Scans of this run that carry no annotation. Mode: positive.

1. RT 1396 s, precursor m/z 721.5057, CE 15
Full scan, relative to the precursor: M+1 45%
{"moz": [136.0860, 160.8994, 170.1122, 176.8755, 264.1953, 397.2913, 412.0607, 443.1308, 452.1958, 456.3648, 593.8116, 627.3448, 637.2012, 714.3613],
 "rel_int": [46, 41, 76, 100, 46, 45, 43, 53, 45, 47, 45, 47, 43, 54]}

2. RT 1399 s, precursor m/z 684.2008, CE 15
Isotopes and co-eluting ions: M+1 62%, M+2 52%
{"moz": [147.0656, 207.0323, 221.0845, 266.9979, 281.0496, 341.0181, 342.0170, 343.0153, 355.0634, 355.0700, 356.0705, 400.9857, 429.0858, 430.0883],
 "rel_int": [24, 27, 39, 29, 34, 100, 33, 22, 13, 38, 18, 17, 41, 20]}

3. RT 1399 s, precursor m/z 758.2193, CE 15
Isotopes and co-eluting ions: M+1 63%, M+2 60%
{"moz": [147.0656, 207.0339, 221.0836, 266.9986, 281.0509, 282.0541, 326.9657, 341.0166, 342.0202, 355.0667, 415.0349, 429.0876, 503.1039, 758.2230],
 "rel_int": [30, 8, 30, 13, 100, 23, 18, 43, 10, 14, 11, 15, 11, 13]}

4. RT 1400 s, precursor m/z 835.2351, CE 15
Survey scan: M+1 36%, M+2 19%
{"moz": [147.0643, 221.0849, 222.0844, 223.0841, 267.0007, 281.0520, 282.0506, 283.0500, 341.0164, 355.0685, 356.0722, 357.0640, 357.0711, 358.0699],
 "rel_int": [35, 92, 48, 34, 38, 100, 25, 23, 24, 50, 40, 22, 34, 24]}

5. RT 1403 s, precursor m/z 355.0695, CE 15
{"moz": [109.8471, 149.0737, 178.9671, 202.1603, 222.9383, 234.1689, 250.9642, 250.9735, 266.9963, 267.0041, 268.9818, 282.2784, 296.9182, 341.0230],
 "rel_int": [68, 19, 11, 15, 17, 15, 45, 12, 100, 22, 15, 13, 12, 17]}

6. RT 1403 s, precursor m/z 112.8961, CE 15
{"moz": [104.0923, 104.5838],
 "rel_int": [100, 82]}

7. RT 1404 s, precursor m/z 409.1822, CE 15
{"moz": [142.0949, 143.0856, 160.9042, 170.1722, 212.1371, 216.1383, 273.1846, 285.2139, 310.2908, 336.7811, 339.8925, 362.1193, 366.3488, 409.1836],
 "rel_int": [20, 14, 21, 12, 11, 11, 17, 18, 11, 16, 13, 11, 15, 100]}

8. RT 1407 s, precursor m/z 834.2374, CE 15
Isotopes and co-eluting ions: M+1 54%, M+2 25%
{"moz": [147.0652, 207.0344, 221.0858, 266.9959, 267.9992, 281.0505, 282.0548, 283.0499, 341.0141, 342.0192, 355.0701, 356.0706, 357.0677, 834.2437],
 "rel_int": [22, 20, 52, 17, 14, 95, 15, 22, 26, 15, 100, 65, 45, 20]}

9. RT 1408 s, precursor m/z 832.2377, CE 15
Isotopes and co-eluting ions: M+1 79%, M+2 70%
{"moz": [147.0656, 207.0328, 221.0842, 222.0817, 266.9981, 281.0511, 282.0506, 326.9639, 341.0179, 355.0699, 356.0698, 357.0636, 400.9815, 832.2449],
 "rel_int": [18, 26, 61, 14, 34, 77, 17, 14, 23, 100, 31, 8, 11, 9]}

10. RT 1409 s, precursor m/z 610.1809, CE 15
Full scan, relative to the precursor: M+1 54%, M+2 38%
{"moz": [107.1406, 147.0664, 221.0835, 266.9996, 267.9950, 268.0042, 281.0518, 282.0539, 283.0510, 326.9668, 355.0698, 356.0686, 357.0705, 400.9825],
 "rel_int": [22, 28, 55, 85, 11, 19, 63, 11, 12, 17, 100, 28, 15, 28]}

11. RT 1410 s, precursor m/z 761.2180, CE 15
{"moz": [147.0657, 207.0294, 221.0821, 281.0496, 282.0502, 283.0479, 284.0494, 341.0209, 342.0177, 343.0135, 344.0145, 357.0687, 415.0321, 761.2164],
 "rel_int": [66, 41, 48, 100, 69, 77, 26, 37, 38, 26, 33, 23, 28, 27]}

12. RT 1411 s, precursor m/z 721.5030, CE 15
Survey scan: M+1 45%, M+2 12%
{"moz": [109.1041, 112.8961, 160.9042, 312.2900, 315.0364, 334.8465, 368.1191, 444.1168, 467.3840, 509.7573, 527.0461, 653.9545, 715.5463, 721.4998],
 "rel_int": [54, 100, 67, 42, 72, 42, 42, 44, 73, 40, 38, 46, 41, 50]}

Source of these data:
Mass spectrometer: Waters SYNAPT G2-S
